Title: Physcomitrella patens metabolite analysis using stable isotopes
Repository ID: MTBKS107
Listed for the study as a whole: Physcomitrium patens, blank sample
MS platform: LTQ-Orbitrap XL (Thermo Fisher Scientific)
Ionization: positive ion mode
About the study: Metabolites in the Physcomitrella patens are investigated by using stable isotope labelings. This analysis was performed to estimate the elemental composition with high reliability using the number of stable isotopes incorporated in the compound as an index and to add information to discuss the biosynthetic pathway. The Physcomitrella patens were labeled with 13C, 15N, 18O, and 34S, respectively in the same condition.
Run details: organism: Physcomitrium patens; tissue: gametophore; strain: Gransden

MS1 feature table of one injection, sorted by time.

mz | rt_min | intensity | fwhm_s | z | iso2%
485.180 | 13.90 | 1.8e5 | 8 | - | -
420.096 | 13.90 | 1.6e5 | 8 | - | -
422.092 | 13.90 | 1.5e5 | 8 | - | -
388.135 | 13.90 | 1.4e5 | 13 | 1 | -
163.656 | 13.90 | 1.3e5 | 14 | - | -
487.176 | 13.90 | 1.3e5 | 6 | - | -
252.207 | 13.93 | 5.5e5 | 19 | 1 | -
253.082 | 13.93 | 5.1e5 | 8 | 1 | -
578.266 | 13.93 | 4.2e5 | 9 | 1 | -
319.223 | 13.93 | 3.7e5 | 12 | 2 | -
326.294 | 13.93 | 3.4e5 | 14 | 1 | -
266.223 | 13.93 | 3.2e5 | 16 | 1 | -
386.129 | 13.93 | 2.9e5 | 14 | 1 | -
210.160 | 13.93 | 2.2e5 | 11 | - | -
181.134 | 13.93 | 1.6e5 | 6 | - | -
851.352 | 13.93 | 1.4e5 | 11 | - | -
163.147 | 13.95 | 3.4e5 | 17 | - | -
163.157 | 13.95 | 2.5e5 | 17 | 2 | -
727.283 | 13.95 | 2.0e5 | 9 | 2 | -
355.124 | 13.95 | 1.8e5 | 17 | - | -
372.150 | 13.98 | 6.4e5 | 14 | 1 | -
321.112 | 14.00 | 3.4e5 | 14 | - | -
323.107 | 14.00 | 2.7e5 | 16 | 1 | -
163.162 | 14.00 | 2.1e5 | 14 | 2 | -
163.142 | 14.00 | 1.9e5 | 9 | - | -
163.141 | 14.00 | 1.8e5 | 9 | - | -
163.160 | 14.00 | 1.6e5 | 17 | 2 | -
232.082 | 14.00 | 1.4e5 | 8 | - | -
275.160 | 14.00 | 1.3e5 | 8 | - | -
189.141 | 14.03 | 4.9e5 | 8 | 2 | -
337.113 | 14.03 | 1.9e5 | 14 | - | -
239.103 | 14.03 | 1.4e5 | 9 | - | -
476.188 | 14.06 | 1.3e5 | 8 | - | -
434.737 | 14.08 | 5.4e5 | 6 | 2 | -
188.640 | 14.08 | 4.3e5 | 6 | 1 | -
302.186 | 14.08 | 2.8e5 | 8 | 1 | -
365.200 | 14.08 | 2.1e5 | 6 | - | -
655.392 | 14.11 | 8.3e5 | 6 | 1 | -
468.257 | 14.11 | 5.4e5 | 6 | 2 | -
119.070 | 14.11 | 4.1e5 | 20 | - | -
772.299 | 14.11 | 3.4e5 | 10 | 1 | -
188.138 | 14.11 | 3.1e5 | 6 | - | -
188.145 | 14.11 | 2.7e5 | 8 | 2 | -
188.137 | 14.11 | 1.8e5 | 8 | - | -
188.538 | 14.11 | 1.4e5 | 17 | 2 | -
578.266 | 14.13 | 8.9e5 | 8 | 1 | -
234.097 | 14.13 | 3.8e5 | 10 | - | -
343.205 | 14.13 | 3.7e5 | 11 | 2 | -
319.079 | 14.13 | 3.1e5 | 11 | 1 | 6
399.186 | 14.13 | 1.9e5 | 8 | 1 | -
326.181 | 14.16 | 1.7e5 | 13 | 1 | -
119.070 | 14.19 | 6.5e5 | 7 | - | -
101.060 | 14.19 | 3.7e5 | 11 | - | -
635.423 | 14.19 | 3.6e5 | 10 | 1 | 7
365.128 | 14.19 | 1.6e5 | 7 | - | -
311.134 | 14.22 | 4.6e5 | 10 | - | -
149.081 | 14.22 | 3.8e5 | 10 | 1 | -
173.136 | 14.22 | 3.6e5 | 16 | 2 | -
345.265 | 14.22 | 1.4e5 | 13 | 1 | -
372.150 | 14.27 | 8.7e5 | 8 | 1 | -
101.060 | 14.27 | 5.5e5 | 11 | - | -
337.113 | 14.27 | 3.0e5 | 6 | - | -
355.124 | 14.27 | 2.8e5 | 8 | - | -
385.172 | 14.27 | 2.5e5 | 30 | 1 | -
386.130 | 14.27 | 2.2e5 | 8 | - | -
393.080 | 14.27 | 1.4e5 | 8 | 1 | -
357.269 | 14.30 | 7.0e5 | 16 | 1 | 68
321.112 | 14.30 | 5.3e5 | 8 | 1 | 103
528.145 | 14.30 | 1.4e5 | 23 | - | -
370.153 | 14.30 | 1.3e5 | 8 | - | -
312.129 | 14.32 | 2.8e5 | 9 | 1 | -
323.127 | 14.32 | 2.2e5 | 8 | - | -
325.123 | 14.32 | 2.0e5 | 8 | - | -
170.652 | 14.35 | 7.9e5 | 9 | 2 | -
100.112 | 14.35 | 7.9e5 | 6 | 1 | -
241.228 | 14.35 | 1.8e5 | 8 | 1 | -
326.213 | 14.35 | 1.6e5 | 8 | 2 | -
180.165 | 14.35 | 1.5e5 | 8 | - | -
189.149 | 14.35 | 1.5e5 | 13 | 2 | -
286.249 | 14.35 | 1.5e5 | 8 | - | -
541.225 | 14.35 | 1.4e5 | 8 | - | -
334.228 | 14.37 | 8.7e5 | 6 | 2 | -
179.167 | 14.37 | 7.8e5 | 6 | 2 | -
557.256 | 14.37 | 6.9e5 | 6 | 1 | -
179.169 | 14.37 | 4.3e5 | 9 | 2 | -
179.172 | 14.37 | 1.8e5 | 11 | 2 | -
321.185 | 14.37 | 1.6e5 | 6 | - | -
329.164 | 14.37 | 1.6e5 | 8 | - | -
474.286 | 14.37 | 1.5e5 | 6 | 2 | -
665.270 | 14.40 | 2.0e5 | 15 | 2 | -
459.281 | 14.40 | 1.5e5 | 13 | 2 | -
203.147 | 14.40 | 1.4e5 | 8 | - | -
429.197 | 14.40 | 1.2e5 | 8 | - | -
625.743 | 14.43 | 8.5e5 | 16 | 2 | -
635.423 | 14.43 | 5.7e5 | 7 | 1 | -
591.250 | 14.43 | 2.6e5 | 10 | - | -
526.150 | 14.43 | 1.3e5 | 27 | 1 | -
318.215 | 14.45 | 3.6e5 | 7 | 2 | -
389.156 | 14.45 | 2.9e5 | 13 | - | -
443.176 | 14.45 | 2.1e5 | 13 | 1 | -
765.801 | 14.45 | 1.8e5 | 10 | 2 | -
356.155 | 14.45 | 1.6e5 | 13 | - | -
399.186 | 14.45 | 1.3e5 | 7 | - | -
605.412 | 14.48 | 8.8e5 | 8 | 1 | -
443.268 | 14.48 | 4.0e5 | 8 | 2 | -
163.133 | 14.48 | 2.8e5 | 5 | - | -
163.170 | 14.48 | 2.6e5 | 8 | - | -
210.076 | 14.48 | 2.1e5 | 24 | - | -
238.228 | 14.48 | 1.8e5 | 8 | - | -
615.159 | 14.48 | 1.7e5 | 10 | 1 | -
145.050 | 14.48 | 1.4e5 | 38 | - | -
696.418 | 14.48 | 1.3e5 | 8 | - | -
163.137 | 14.48 | 1.3e5 | 8 | - | -
188.629 | 14.48 | 1.3e5 | 10 | - | -
325.275 | 14.48 | 1.3e5 | 7 | - | -
188.621 | 14.48 | 1.2e5 | 10 | - | -
266.223 | 14.51 | 7.9e5 | 8 | 1 | -
326.294 | 14.51 | 6.2e5 | 8 | 1 | -
210.160 | 14.51 | 5.6e5 | 8 | - | -
310.199 | 14.51 | 3.1e5 | 7 | - | -
224.176 | 14.51 | 2.7e5 | 8 | - | -
164.152 | 14.51 | 2.6e5 | 8 | - | -
348.713 | 14.51 | 1.9e5 | 8 | 2 | -
575.218 | 14.51 | 1.6e5 | 7 | - | -
592.245 | 14.51 | 1.6e5 | 16 | - | -
198.358 | 14.51 | 1.4e5 | 10 | - | -
188.632 | 14.51 | 1.2e5 | 11 | - | -
163.148 | 14.54 | 8.5e5 | 8 | 2 | -
619.392 | 14.54 | 8.5e5 | 8 | 1 | -
163.155 | 14.54 | 7.2e5 | 11 | 2 | -
361.139 | 14.54 | 3.5e5 | 8 | 1 | -
325.286 | 14.54 | 2.4e5 | 10 | - | -
325.305 | 14.54 | 2.2e5 | 11 | - | -
163.166 | 14.54 | 2.1e5 | 8 | - | -
249.061 | 14.54 | 1.8e5 | 11 | - | -
322.113 | 14.54 | 1.7e5 | 6 | - | -
626.746 | 14.54 | 1.6e5 | 16 | - | -
368.155 | 14.54 | 1.6e5 | 10 | - | -
163.657 | 14.54 | 1.4e5 | 11 | - | -
163.139 | 14.54 | 1.4e5 | 10 | - | -
181.073 | 14.56 | 4.6e5 | 8 | - | -
204.127 | 14.59 | 6.6e5 | 13 | - | -
372.165 | 14.59 | 2.5e5 | 8 | - | -
479.187 | 14.59 | 2.1e5 | 10 | 1 | -
677.397 | 14.62 | 2.4e5 | 13 | 1 | -
195.648 | 14.62 | 1.4e5 | 11 | - | -
214.655 | 14.64 | 2.7e5 | 10 | 2 | -
173.136 | 14.70 | 9.2e5 | 5 | 2 | -
371.200 | 14.70 | 8.3e5 | 10 | 2 | -
741.392 | 14.70 | 3.1e5 | 10 | 1 | -
279.101 | 14.70 | 3.0e5 | 10 | 1 | 46
335.207 | 14.70 | 2.8e5 | 14 | 2 | -
195.142 | 14.70 | 1.6e5 | 11 | 2 | -
289.176 | 14.70 | 1.5e5 | 8 | - | -
375.276 | 14.70 | 1.4e5 | 13 | 1 | -
345.265 | 14.72 | 5.0e5 | 6 | 1 | -
189.149 | 14.72 | 3.9e5 | 6 | 2 | -
194.639 | 14.72 | 3.5e5 | 13 | 1 | -
380.710 | 14.72 | 2.5e5 | 10 | 2 | -
302.186 | 14.72 | 2.3e5 | 13 | 1 | -
186.173 | 14.72 | 1.6e5 | 6 | - | -
195.654 | 14.72 | 1.3e5 | 8 | - | -
180.136 | 14.75 | 7.4e5 | 5 | - | -
353.189 | 14.75 | 2.5e5 | 8 | 2 | -
286.074 | 14.75 | 2.4e5 | 10 | 1 | 81
195.139 | 14.75 | 1.7e5 | 10 | 2 | -
195.161 | 14.75 | 1.6e5 | 6 | 2 | -
180.637 | 14.80 | 7.5e5 | 8 | - | -
300.054 | 14.80 | 5.8e5 | 8 | 1 | 95
166.086 | 14.80 | 5.0e5 | 16 | - | -
407.248 | 14.80 | 4.2e5 | 13 | - | -
339.129 | 14.80 | 3.2e5 | 8 | 1 | -
1126.453 | 14.80 | 3.0e5 | 15 | 1 | 13
610.225 | 14.80 | 1.5e5 | 21 | 1 | -
563.730 | 14.83 | 5.1e5 | 15 | 2 | -
172.128 | 14.83 | 5.0e5 | 13 | 2 | -
338.135 | 14.83 | 1.5e5 | 10 | - | -
301.092 | 14.83 | 1.2e5 | 11 | - | -
456.154 | 14.86 | 3.1e5 | 8 | 1 | 85
332.699 | 14.86 | 1.8e5 | 8 | 2 | -
267.127 | 14.86 | 1.3e5 | 23 | 1 | -
370.134 | 14.88 | 8.3e5 | 9 | 1 | -
335.097 | 14.88 | 5.9e5 | 8 | 1 | -
385.731 | 14.88 | 2.0e5 | 8 | 2 | -
321.166 | 14.91 | 4.3e5 | 9 | 1 | -
120.081 | 14.91 | 3.6e5 | 5 | - | -
492.183 | 14.91 | 2.5e5 | 11 | 1 | -
551.208 | 14.91 | 1.3e5 | 9 | - | -
518.187 | 14.93 | 3.8e5 | 9 | 1 | -
211.573 | 14.93 | 1.5e5 | 6 | - | -
431.112 | 14.96 | 3.0e5 | 19 | 1 | 67
322.140 | 14.96 | 1.3e5 | 7 | - | -
422.138 | 14.96 | 1.2e5 | 7 | - | -
313.132 | 14.98 | 1.5e5 | 9 | - | -
210.160 | 15.01 | 4.9e5 | 4 | - | -
231.050 | 15.01 | 4.3e5 | 12 | - | -
277.092 | 15.01 | 4.1e5 | 9 | - | -
339.303 | 15.03 | 7.2e5 | 20 | - | -
605.219 | 15.03 | 4.6e5 | 8 | - | -
188.141 | 15.06 | 4.0e5 | 9 | - | -
